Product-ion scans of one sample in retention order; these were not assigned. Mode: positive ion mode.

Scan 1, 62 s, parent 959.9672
959.9675:100.0
823.0093:5.7
742.1558:4.7
314.1185:3.9
455.3033:3.7
629.6683:3.5
807.0605:3.5
609.7864:3.4
292.0782:3.3
610.0273:3.1
824.6659:3.1
478.1064:3.0

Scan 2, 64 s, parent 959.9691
959.9678:100.0
957.7302:7.4
510.0061:7.3
761.3303:7.2
659.6824:6.5
898.6207:6.0
480.5332:5.8
365.8341:5.6
222.0915:5.4
881.6682:5.4
181.0221:5.2
721.6419:5.2
687.8565:5.1
820.6583:5.1
520.7684:5.0
781.0054:5.0
818.3622:4.9
831.1193:4.9
843.1889:4.9
847.9808:4.9
815.2736:4.7
941.9861:4.7
808.8365:4.6
957.9736:3.5

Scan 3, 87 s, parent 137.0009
97.9941:100.0
106.9993:76.9
116.0060:33.9
133.9790:10.8
121.9957:10.1
116.9684:9.4
117.0007:8.2
129.0049:8.2
134.9723:8.1
89.9750:7.9
123.9910:7.6
134.9425:7.6
98.9893:7.3
119.0070:7.3
97.0623:7.0
110.0942:7.0
107.9972:6.8
119.9773:6.7
105.9788:6.3
116.9335:5.7
113.9914:5.5

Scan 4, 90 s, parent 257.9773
178.9451:100.0
179.9619:41.8
134.9583:38.7
180.9435:33.3
196.9546:16.1
162.9729:15.1
207.1762:12.5
220.9598:11.5
136.9006:10.9
166.9461:10.9
133.0980:10.3
239.1460:10.3
154.1333:10.2
240.9847:9.8
101.9699:9.6
204.9567:9.6
256.2628:9.4
181.0825:9.2
186.9419:9.2
197.9734:9.2
208.1776:9.0
222.9642:8.8
216.0375:8.6
152.9644:8.4
199.9699:8.4
195.9460:8.2
181.9282:7.9
177.9477:7.7
129.1066:7.5
197.1207:7.5
107.0829:7.3
164.1498:7.3
180.0753:7.1
212.9717:6.9

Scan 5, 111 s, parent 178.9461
101.0017:100.0
100.0758:15.8
139.9657:10.2
146.0120:9.8
108.9986:8.4
140.0128:8.3
107.0047:8.1
136.9751:8.1
148.9881:8.1
159.9971:8.1
137.0030:7.9
178.9500:7.9
97.9959:7.6
164.9642:7.4
111.9711:6.7
122.0573:6.5
152.9643:6.5
117.0180:6.2
162.9740:4.6

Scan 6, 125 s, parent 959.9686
959.9632:100.0
756.3353:9.6
597.1525:9.2
957.9989:8.3
773.6914:6.5
954.1004:6.5
739.2571:6.2
772.2029:5.8
834.6511:5.8
945.9662:5.6
760.3032:5.5
829.1748:5.5

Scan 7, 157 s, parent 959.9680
959.9661:100.0
107.9847:8.3
956.5604:7.2
877.6590:7.0
802.1645:6.9
862.4896:6.4
618.3322:6.2
853.9829:6.2
796.1557:6.1
850.8800:6.1
861.6423:6.1
842.1190:6.0
720.7324:5.6
800.7615:5.6
694.7000:5.4
824.7616:5.3
361.1400:5.1
800.6151:5.1
478.8282:5.0
446.3902:4.9
448.0022:4.9
490.4562:4.7
592.7830:4.7
720.0165:4.7
957.9740:3.8

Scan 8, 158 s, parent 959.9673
959.9615:100.0
688.4039:6.0
492.0046:5.8
883.8230:5.7
273.0217:5.2
133.9867:5.1
569.3248:4.8
909.6849:4.7
918.0719:4.7
781.6110:4.3
808.3319:4.3
707.7385:4.2
820.2697:4.2
780.9156:4.1
847.7191:4.0
623.0924:3.7
727.6362:3.7
818.8909:3.7
528.8286:3.6
869.6823:3.6

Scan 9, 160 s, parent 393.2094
393.2087:100.0
149.0276:15.6
167.0330:10.9
135.0323:6.6
279.1610:6.6
299.0475:4.9
137.0216:4.4
357.9512:4.4
51.0138:4.0
158.9791:4.0
167.1775:3.6
313.1170:3.6
168.0330:3.4
207.0705:3.4
252.0141:3.4
314.0510:3.4
335.9632:3.4
378.1784:3.4
151.0308:3.3
226.8802:3.3
257.9761:3.2
280.1544:3.2
391.2670:3.2
229.0166:3.1
311.1304:3.1
342.9042:3.1
313.9482:3.0
316.1106:3.0
347.0295:3.0
174.0086:2.9
236.9451:2.9
368.8816:2.9
204.8826:2.8
319.1983:2.8
329.1834:2.8
131.0883:2.8

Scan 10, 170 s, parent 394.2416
376.2299:100.0
394.2401:77.6
377.2318:50.7
344.2035:32.2
359.2300:25.2
358.2191:22.6
392.2454:16.9
352.1460:14.9
149.0229:14.1
374.2235:12.3
378.2309:12.3
347.1740:11.1
153.0750:10.6
351.1396:10.1
114.0657:9.9
211.1225:9.8
355.0352:9.8
143.9899:9.6
281.1880:9.5
145.1016:9.1
311.1573:8.6
379.2550:8.6
315.9938:8.5
150.0248:8.3
195.0943:8.3
295.0991:8.3
338.9977:8.3
361.1615:8.3
187.1378:8.1
227.1470:8.1
241.0401:8.1
216.0702:8.0
161.0996:7.8
326.2034:7.8
362.8516:7.8
97.0151:7.6

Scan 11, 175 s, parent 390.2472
388.2298:100.0
390.2456:83.5
149.0229:12.1
376.2305:9.6
358.2238:9.0
372.2325:7.7
167.0357:7.3
209.1175:5.2
356.2033:4.1
189.0867:4.0
105.0679:3.9
115.0819:3.9
163.0627:3.9
319.1645:3.9
344.2120:3.8
231.0783:3.8
152.0573:3.6
179.0671:3.5
297.1986:3.5
235.1684:3.4
178.0724:3.4
201.0688:3.4
232.1202:3.3
136.1122:3.3
156.0889:3.2
311.1725:3.2
387.1325:3.2
117.0674:3.1
133.1081:3.1
241.1699:3.1
238.8236:3.1
135.0439:3.0
138.0345:3.0
171.1222:3.0
267.1897:3.0
290.1693:3.0

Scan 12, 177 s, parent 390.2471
388.2271:100.0
149.0216:10.8
308.9750:8.7
107.0828:7.2
143.0457:6.7
372.2316:6.5
376.2290:6.5
290.0573:6.2
150.0393:6.1
277.1543:6.0
376.4115:6.0
105.0686:5.9
151.0723:5.8
178.9632:5.7
374.2087:5.7
260.1671:5.5
152.1113:5.4
135.0808:5.2
358.2158:5.2
182.0730:5.1
217.1157:5.1
277.9368:5.1
115.0541:5.0
154.9323:5.0
218.0922:5.0
372.1876:5.0
150.0881:4.9
183.1219:4.9
184.1143:4.9
225.0372:4.9
230.9693:4.8
295.1229:4.8
332.2379:4.8
337.1569:4.8
194.1003:4.7
239.1558:4.7

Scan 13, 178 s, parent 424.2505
424.2508:100.0
406.2390:70.2
388.2296:70.1
422.2374:64.4
404.2246:63.7
372.2362:36.2
356.2052:31.0
407.2427:29.8
389.2315:29.6
288.1412:26.1
390.2423:23.2
224.1052:20.6
222.0950:17.2
391.2446:16.8
250.1253:16.2
405.2299:16.2
276.1434:16.0
191.0700:14.4
374.2121:14.3
391.2154:14.0
278.1297:13.7
178.0667:13.4
373.2030:13.3
370.2220:12.6
289.1394:12.0
171.1182:11.3
289.1030:11.2
392.2457:10.4
372.1983:10.2
137.0412:10.1
153.0611:10.1
286.1812:10.1
294.1551:10.0
193.0796:9.5
306.1515:8.9
357.2081:8.9

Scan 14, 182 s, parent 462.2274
412.2850:100.0
430.2934:47.8
337.2506:28.4
319.2373:24.6
448.3041:21.6
183.1193:12.6
199.1460:12.6
462.2317:12.1
209.1251:10.8
158.0795:10.4
145.0986:10.2
227.1424:9.3
210.1203:8.0
213.1657:8.0
236.1278:7.3
244.1836:7.2
225.0941:7.1
325.1085:7.0
157.1126:6.8
398.2582:6.8
163.1110:6.7
211.1484:6.7
223.1455:6.7
241.1584:6.7
446.2474:6.7
189.0403:6.6
326.1284:6.6
123.1194:6.4
154.0542:6.3
172.9941:6.3
173.1459:6.3
271.0751:6.3
306.1411:6.3
387.3441:6.3
431.1991:6.3
159.1165:6.2

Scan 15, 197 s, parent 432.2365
432.2329:100.0
414.2236:31.7
430.2137:15.5
396.2100:11.5
245.0457:11.0
272.1247:10.5
415.2245:10.1
209.0916:9.9
416.2334:9.8
429.2426:9.8
333.1581:9.4
337.2455:9.3
351.2391:8.8
330.1699:8.6
385.0521:8.4
173.0935:8.3
202.1003:7.9
375.1771:7.9
157.0976:7.8
177.1229:7.8
355.1627:7.8
181.0433:7.4
397.2253:7.4
189.0813:7.3
258.1975:7.3
430.1540:7.3
370.1709:7.1
183.0304:6.9
369.1683:6.9
387.2265:6.9
174.0926:6.7
233.9583:6.7
257.1520:6.7
261.0797:6.7
266.0848:6.7
359.1835:6.7

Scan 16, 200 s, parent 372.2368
372.2360:100.0
291.1888:18.6
229.1207:13.3
191.0662:12.2
327.1581:11.3
355.1827:11.1
260.1704:11.0
286.1490:10.6
272.1999:10.4
230.1215:9.8
186.0530:8.8
180.0752:8.6
247.0718:8.6
152.0499:8.4
219.1086:8.4
202.0974:8.2
273.1390:8.2
322.2200:8.2
361.1476:8.2
298.0604:8.1
363.2383:8.1
234.1105:7.9
354.2392:7.9
294.2104:7.8
112.0237:7.6
196.8831:7.6
241.0309:7.6
161.0974:7.3
185.1014:7.3
304.2044:7.3
339.0917:7.3
139.0418:7.2
142.0760:7.2
145.1073:7.2
280.1011:7.2
290.2211:7.2

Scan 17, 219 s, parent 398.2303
398.2296:100.0
322.3903:7.4
395.1986:7.1
317.2543:6.8
246.1154:6.7
298.0397:6.7
323.1519:6.3
167.0719:6.2
377.2025:5.8
166.0907:5.7
177.0460:5.6
289.2105:5.6
271.1208:5.5
174.9417:5.4
191.1778:5.4
151.0062:5.2
396.2269:5.2
123.0773:5.1
171.0987:5.1
221.1238:5.0
303.1648:5.0
312.1174:5.0
381.1895:5.0
298.1668:4.9
364.1415:4.9
383.2029:4.9
267.1375:4.7
307.0992:4.7
321.2442:4.7
94.0429:4.6
226.0474:4.6
366.2143:4.6
165.0458:4.5
285.0591:4.5
211.0588:4.4
217.0776:4.4

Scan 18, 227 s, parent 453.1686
453.1659:100.0
168.0464:25.5
220.0777:24.0
420.2155:18.7
238.0896:18.2
152.0525:15.7
182.0623:12.8
239.0891:12.2
323.2165:12.2
190.0681:12.1
413.2585:11.5
373.2119:10.9
185.1393:10.6
225.1716:9.4
161.9996:9.1
254.1005:8.8
204.0373:8.7
206.8930:8.5
109.0691:8.4
207.1421:8.4
121.0588:8.2
156.0484:8.2
250.0905:8.2
308.0802:8.2
161.0965:7.9
203.0379:7.9
254.0783:7.9
338.1774:7.9
198.0613:7.8
265.1182:7.8
280.1411:7.8
222.0675:7.6
371.1901:7.5
121.1026:7.3
183.1166:7.3
189.0238:7.3

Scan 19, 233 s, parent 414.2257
414.2256:100.0
189.0759:50.5
396.2132:45.7
397.2166:24.6
314.1740:18.2
258.1066:17.9
369.1656:16.8
217.0850:16.7
315.1530:14.1
366.2057:12.8
257.1133:12.5
382.1961:10.7
189.0523:10.6
176.0736:10.4
213.0545:9.6
287.1297:9.3
285.1449:9.1
381.2050:9.0
259.1104:8.3
351.1623:7.9
229.1024:7.5
371.1821:7.5
177.0241:7.3
412.2156:7.3
66.0769:7.2
233.1190:7.1
396.1283:7.0
196.0742:6.8
271.1268:6.6
222.0528:6.5
230.1294:6.5
245.1126:6.5
116.9878:6.4
216.0644:6.3
218.1053:6.3
244.0975:6.3

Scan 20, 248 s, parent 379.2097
221.1160:100.0
379.2068:25.2
275.1622:17.6
205.0876:13.6
222.1201:13.3
377.1970:12.2
291.1171:9.4
276.1604:8.9
140.1447:8.7
207.0991:8.2
180.1180:7.9
341.6670:7.9
149.0877:7.8
301.0883:7.8
179.0725:7.7
347.1963:7.7
134.0351:7.5
135.0370:7.5
211.1486:7.5
271.1307:7.5
299.2092:7.5
361.3140:7.5
342.0533:7.4
376.2302:7.4
296.1805:7.1
117.0825:7.0
224.1544:7.0
241.0710:6.8
255.1294:6.7
259.1730:6.7
295.1265:6.7
377.2732:6.7
187.0710:6.5
191.1036:6.5
376.1144:6.5
101.0674:6.4

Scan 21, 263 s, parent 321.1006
321.0979:100.0
285.1201:80.8
249.1845:34.1
234.1611:30.8
291.1931:27.3
287.1171:25.9
109.0991:20.3
273.1856:19.3
113.0599:18.9
305.2111:17.1
289.2072:16.0
217.1599:13.0
316.1070:11.8
317.2166:11.4
219.1087:10.7
163.1161:10.5
241.1059:10.5
95.0558:10.3
259.9715:10.2
175.1498:10.0
303.1883:10.0
185.1205:9.8
275.1931:9.8
305.1680:9.8
184.0280:9.6
109.0650:9.4
163.1542:9.4
214.1903:9.4
277.0915:9.4
189.8429:9.3
243.0714:9.3
285.2720:9.3
189.1333:9.1
236.1339:9.1
317.6978:9.1
319.1337:9.1

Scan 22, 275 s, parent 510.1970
510.1958:100.0
398.2283:12.3
358.2369:6.9
376.2509:5.9
399.2316:5.0
508.1951:3.8
161.0990:2.7
380.2144:2.6
318.1147:2.5
201.1338:2.5
200.1105:2.3
507.1937:2.0
493.1818:2.0
417.2133:2.0
492.1793:1.8
234.0921:1.8
175.0366:1.7
196.1355:1.7
335.0737:1.7
120.0863:1.6
237.8865:1.6
180.0913:1.6
209.0168:1.6
327.1967:1.6
162.0959:1.6
220.1587:1.5
380.1083:1.5
290.1084:1.5
266.9068:1.5
244.1680:1.4
310.0922:1.4
163.1135:1.4
237.0952:1.4
218.1082:1.4
316.1955:1.4
507.3841:1.4

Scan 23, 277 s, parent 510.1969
510.1964:100.0
398.2298:16.2
380.2218:8.0
358.2350:7.7
234.0921:6.4
399.2306:6.1
508.2171:4.9
492.1866:4.7
318.1091:4.1
376.2479:4.0
220.1292:4.0
319.1219:3.1
359.2401:3.1
259.1780:2.9
430.1976:2.7
454.1736:2.7
143.0862:2.7
316.6663:2.7
376.2881:2.7
377.2693:2.6
449.7816:2.6
447.1180:2.6
239.1036:2.5
208.1286:2.4
260.9800:2.4
242.1043:2.3
299.1644:2.3
328.1046:2.3
433.1684:2.3
107.0478:2.2
131.0906:2.2
235.0952:2.2
276.1911:2.2
456.6965:2.2
257.0978:2.2
453.2198:2.2

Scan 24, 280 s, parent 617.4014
331.1840:100.0
332.1862:27.8
313.1725:21.4
257.1063:20.7
307.1539:18.7
310.2042:17.6
453.2930:15.4
159.0401:15.0
216.1081:12.8
233.1097:11.9
205.0420:11.2
521.3400:11.0
399.2476:10.6
143.0838:10.4
258.1327:10.4
511.3006:10.1
261.1343:9.9
116.9930:9.7
132.0882:9.7
327.1642:9.7
243.0860:9.5
273.1498:9.5
309.2052:9.5
397.2260:9.5
399.1998:9.5
242.0608:9.0
245.1101:9.0
279.0528:9.0
357.2473:9.0
527.3004:9.0
254.0972:8.8
331.1288:8.8
366.9422:8.8
303.0946:8.6
322.1688:8.6
401.1467:8.6

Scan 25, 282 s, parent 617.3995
331.1827:100.0
257.1143:28.5
239.0959:19.3
245.1146:17.3
325.1663:17.3
165.0534:14.0
329.1667:13.7
332.1879:13.7
187.0668:11.2
121.1003:10.4
309.2058:10.1
307.1584:10.0
131.0153:9.8
244.9521:9.8
207.0159:8.9
258.1205:8.9
237.0809:8.4
334.1486:8.3
85.0196:7.9
263.0965:7.9
389.1711:7.9
243.0805:7.8
131.0403:7.6
177.1134:7.6
314.1722:7.5
445.2133:7.5
465.1348:7.5
218.0786:7.3
539.3701:7.3
270.1090:7.2
400.1903:7.2
419.2194:7.0
581.3636:7.0
240.0954:6.9
434.2166:6.9
216.1074:6.7

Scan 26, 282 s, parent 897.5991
307.1578:100.0
239.0932:57.4
611.3821:43.3
325.1678:37.5
257.1051:29.3
439.2354:19.8
308.1654:18.9
323.1542:14.2
507.2994:12.7
331.1860:11.5
275.1174:9.6
269.1042:9.4
326.1705:9.2
324.1579:8.3
613.3862:8.2
612.3782:7.9
593.3835:7.6
240.0977:7.1
255.0879:6.8
259.1109:6.4
227.0918:5.8
467.2705:5.8
202.8165:5.7
505.2924:5.7
349.1903:5.6
440.1716:5.6
507.0922:5.6
580.3707:5.4
361.1889:5.2
225.0759:5.1
241.1172:5.1
508.3014:5.1
513.1876:5.1
258.1124:5.0
209.0888:4.9
610.3634:4.9

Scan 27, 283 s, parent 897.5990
307.1573:100.0
325.1668:81.9
239.0950:70.9
611.3830:65.3
257.1062:32.0
343.1804:25.1
612.3832:23.7
331.1814:18.7
507.2950:18.6
439.2360:18.2
308.1618:16.4
613.3871:15.6
258.1078:12.2
223.0954:11.8
575.3611:11.7
323.1520:11.0
326.1638:10.8
508.3014:10.1
275.1173:9.2
209.0824:9.1
253.1080:8.6
240.0969:7.7
237.0831:7.5
227.0904:7.2
479.2694:7.1
341.1606:7.0
326.1765:6.7
425.2147:6.7
251.0948:6.4
615.3798:6.3
452.2498:6.2
412.1955:6.0
241.0913:5.9
226.1581:5.4
215.1028:5.2
440.2438:5.1

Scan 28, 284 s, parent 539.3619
239.0962:100.0
257.1061:72.0
307.1575:57.3
251.2000:30.1
325.1704:28.9
211.0624:26.6
308.1620:26.6
498.4918:25.4
507.4981:20.6
259.1057:20.4
291.1996:18.6
480.4807:18.6
537.4174:18.1
323.1267:17.9
275.1138:16.5
407.2439:15.9
343.1842:15.7
439.2709:15.5
183.1418:14.4
240.0970:14.2
209.0837:14.0
437.2289:14.0
453.2899:13.8
183.1812:13.6
426.2599:13.6
522.3494:13.2
309.2041:13.0
326.1790:13.0
341.1274:12.4
281.2114:12.2
293.1024:12.0
156.0988:11.5
270.2214:11.5
353.1942:11.5
276.1249:11.3
311.1288:10.7

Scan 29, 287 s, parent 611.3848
325.1685:100.0
307.1591:81.6
239.0948:71.7
211.0633:50.1
257.1042:48.6
343.1776:27.6
308.1609:25.0
229.0754:24.8
326.1699:13.8
221.0852:10.9
327.1791:10.0
240.0983:8.4
344.1831:8.3
275.1194:8.1
323.1503:7.8
411.2027:7.8
383.1740:7.6
225.0791:7.5
576.3639:7.4
480.2683:6.8
587.5824:6.7
353.1624:6.5
479.2674:6.3
309.1978:6.0
243.0885:5.6
309.1600:5.6
251.0971:5.3
280.1309:5.2
331.1886:5.2
199.0664:5.1
575.3568:5.0
309.1288:4.8
411.2626:4.7
507.2896:4.4
212.0660:4.4
258.1422:4.1

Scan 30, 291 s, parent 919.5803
331.1567:100.0
211.0625:51.0
383.1723:41.3
789.9866:41.1
307.1540:35.8
291.1277:35.3
349.1704:32.4
325.1665:31.2
611.3837:29.4
229.0752:22.8
491.2663:21.7
633.3607:21.7
343.1842:19.2
479.2607:18.5
612.3949:18.0
503.2584:17.3
565.9637:16.6
279.1276:16.4
122.0198:16.1
247.0842:15.7
635.3802:15.7
639.3809:15.5
566.9610:13.8
213.0790:13.6
597.3222:13.2
395.1739:12.9
251.0921:12.5
517.2039:12.5
297.1418:12.3
677.9760:12.0
239.0865:11.3
637.3812:11.3
347.1564:10.9
578.3495:10.2
617.3537:10.2
636.3693:10.1

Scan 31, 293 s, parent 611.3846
307.1577:100.0
211.0641:99.9
325.1689:64.6
229.0738:62.3
343.1797:30.7
308.1603:24.1
326.1721:15.3
212.0677:14.0
479.2657:13.9
247.0837:13.9
383.1742:12.5
223.0647:9.1
353.1620:7.2
181.0565:5.7
323.1499:5.7
199.0660:5.4
575.3624:5.1
213.0693:4.9
608.3409:4.8
331.1909:4.5
327.1751:4.3
225.0778:4.3
561.3319:4.2
197.0493:3.9
241.0694:3.8
329.1614:3.5
328.1794:3.4
337.1695:3.4
311.1494:3.4
387.1714:3.4
139.0018:3.2
497.2680:3.2
344.1867:3.2
230.0746:3.1
467.2595:3.1
418.2028:3.1

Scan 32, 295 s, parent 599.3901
309.2020:100.0
310.2068:74.4
207.0976:47.8
208.1019:22.9
291.1904:22.6
311.2088:21.6
313.1720:14.6
331.1925:7.5
209.1098:6.2
149.0939:6.1
292.1923:5.8
331.1576:5.0
333.2144:5.0
126.1096:4.9
332.1617:4.8
423.1857:4.6
333.2507:4.4
262.0420:4.3
384.1698:4.3
572.6154:4.3
183.9982:4.1
263.0707:4.1
275.1989:4.1
333.1861:4.1
231.8321:4.0
312.2097:4.0
310.1445:4.0
211.0733:3.9
247.0623:3.8
255.1357:3.8
264.0768:3.8
581.3975:3.8
153.0774:3.7
155.1058:3.7
165.1251:3.7
169.1233:3.7

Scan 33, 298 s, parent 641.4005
333.2046:100.0
229.0804:55.2
331.1857:48.1
355.1808:36.2
334.2028:26.2
332.1870:23.1
338.1799:17.2
206.1257:16.7
337.1737:16.7
207.0980:14.4
235.1348:14.2
217.0823:14.0
247.1263:12.7
357.1949:12.3
287.1572:11.0
309.1827:11.0
315.1913:10.3
353.1708:10.3
230.1020:9.3
211.0553:9.0
239.0943:8.8
526.2000:8.4
205.0135:8.1
209.1145:8.1
224.1215:7.9
252.2131:7.9
316.1999:7.6
355.6868:7.6
310.2147:7.4
321.0053:7.4
396.2943:7.4
116.9985:7.3
120.0492:7.3
258.1103:7.3
314.1697:7.3
350.1692:7.3

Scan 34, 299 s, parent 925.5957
922.0085:100.0
923.0115:25.1
307.1545:14.6
331.1609:13.2
641.3958:13.1
229.0764:10.6
211.0627:9.1
639.3781:9.1
349.1658:8.8
924.0121:8.1
355.1824:8.0
789.9853:7.7
325.1650:6.5
251.0940:5.7
308.1592:5.5
350.1717:4.9
612.3891:4.9
423.2005:4.6
635.3831:4.1
640.3780:4.1
677.9871:4.0
617.3848:3.9
252.1024:3.9
611.3765:3.7
357.1475:3.6
395.1757:3.6
197.0538:3.6
347.1501:3.5
642.3954:3.5
520.3077:3.4
223.0641:3.2
218.0803:3.2
385.1767:3.1
241.0790:3.0
291.1268:2.9
292.1257:2.9

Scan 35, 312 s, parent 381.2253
381.2232:100.0
221.1133:54.2
347.2179:34.4
293.1360:20.2
333.2357:13.4
235.1272:11.7
181.1130:10.3
236.1478:10.0
220.1397:9.9
331.2292:9.3
317.2072:8.8
195.0991:8.0
205.9094:8.0
282.1367:8.0
379.2124:8.0
191.1064:7.9
277.1445:7.9
139.0747:7.7
178.0963:7.7
249.0686:7.7
121.1004:7.6
180.1206:7.6
295.0376:7.6
105.0332:7.4
294.1768:7.4
162.9712:7.3
271.8916:7.3
319.1574:7.3
307.1552:7.1
248.1513:7.0
279.1258:7.0
261.1891:6.8
271.2160:6.8
263.1645:6.7
307.0715:6.7
165.0513:6.5

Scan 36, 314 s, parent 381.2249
221.1130:100.0
381.2230:94.8
235.1306:32.4
347.2208:28.3
195.0999:23.7
293.1342:22.2
219.1348:16.1
379.2105:14.1
331.2244:13.2
275.1958:12.9
234.1197:12.6
222.1185:11.7
209.1176:11.4
317.1712:10.8
249.1472:10.0
233.1355:9.1
269.9817:9.1
365.2076:8.8
207.1001:8.7
246.1280:8.5
358.1734:8.5
307.1499:8.2
315.2342:8.2
252.0994:7.4
108.0137:7.3
272.0656:7.1
189.0921:7.0
257.1552:7.0
260.1307:7.0
278.9930:7.0
301.2162:7.0
136.0472:6.8
151.0674:6.8
209.0254:6.8
349.2336:6.8
350.2139:6.8

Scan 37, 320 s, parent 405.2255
205.0830:100.0
405.2230:20.5
259.1321:18.6
165.0498:18.3
289.1429:13.7
317.1341:11.2
206.0820:10.5
164.0778:10.2
299.1196:10.1
247.1295:9.9
260.1364:9.8
180.0715:9.7
203.1087:9.7
287.1585:9.3
250.9536:9.1
207.0962:8.9
250.0967:8.2
372.2307:8.1
266.1367:7.7
205.1162:7.6
124.9657:7.2
360.1686:7.1
385.2199:6.9
235.0951:6.5
261.0080:6.5
318.1399:6.5
356.0784:6.5
366.1535:6.5
221.0810:6.4
193.0892:6.3
231.9352:6.3
337.2806:6.3
349.0306:6.3
387.2186:6.3
135.0415:6.1
233.1340:6.1

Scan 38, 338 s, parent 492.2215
474.2102:100.0
492.2213:68.3
428.2233:29.8
220.0790:21.4
429.2205:14.7
460.1879:13.6
296.1586:12.5
447.1766:11.3
336.1049:11.1
220.9301:11.0
352.2265:11.0
396.2472:11.0
446.2382:10.8
369.2180:10.7
447.2288:10.7
232.1426:10.1
337.1101:10.1
383.2509:9.8
357.2060:9.1
215.1262:8.9
490.1758:8.9
397.2546:8.5
306.1171:8.3
365.0880:8.2
430.2441:8.2
476.2137:8.0
191.1036:7.7
273.0742:7.7
475.2150:7.7
231.1600:7.6
448.2213:7.6
295.2359:7.4
299.0956:7.4
445.6883:7.4
147.1185:7.1
229.1342:7.1

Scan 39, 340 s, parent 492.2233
492.2213:100.0
474.2094:87.1
475.2170:42.1
428.2221:30.7
336.1048:18.4
396.2495:17.8
232.1399:16.7
220.0766:15.5
445.2289:13.1
410.2097:12.4
446.2343:10.5
444.1986:10.4
476.2061:9.2
260.1040:9.1
447.1781:9.0
288.9201:8.9
364.0695:8.6
429.2214:8.5
461.2075:8.1
477.2052:7.9
221.1047:7.8
489.7601:7.8
397.2571:7.7
413.2639:7.3
158.9640:7.2
447.2257:6.9
206.1208:6.6
231.1297:6.6
337.1075:6.6
270.1191:6.5
286.1389:6.5
380.2169:6.5
422.2366:6.5
202.1268:6.4
235.0921:6.4
338.1194:6.4

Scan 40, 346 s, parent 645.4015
335.2187:100.0
336.2266:24.4
317.2086:16.4
207.0982:13.2
318.2143:13.1
334.1734:9.6
247.1282:9.0
535.9051:7.9
103.9875:7.5
359.1950:7.5
208.1073:7.1
340.9575:7.0
235.1258:6.6
207.0734:6.5
545.4753:6.3
231.0875:6.2
175.1098:5.9
473.3179:5.9
346.1959:5.8
127.0749:5.7
165.0869:5.7
458.2845:5.7
173.0805:5.5
247.0751:5.5
269.1029:5.5
261.1345:5.4
321.1945:5.4
585.4794:5.4
179.1418:5.3
243.1149:5.3
176.0043:5.2
333.1686:5.2
369.1876:5.2
384.1662:5.2
392.8631:5.2
417.3029:5.2

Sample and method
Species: Cyanobacteria
Acquired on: maXis
Preparation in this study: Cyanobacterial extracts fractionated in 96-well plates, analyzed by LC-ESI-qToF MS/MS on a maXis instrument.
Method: LC-ESI-qToF MS/MS, maXis
Study: Cyanobacteria
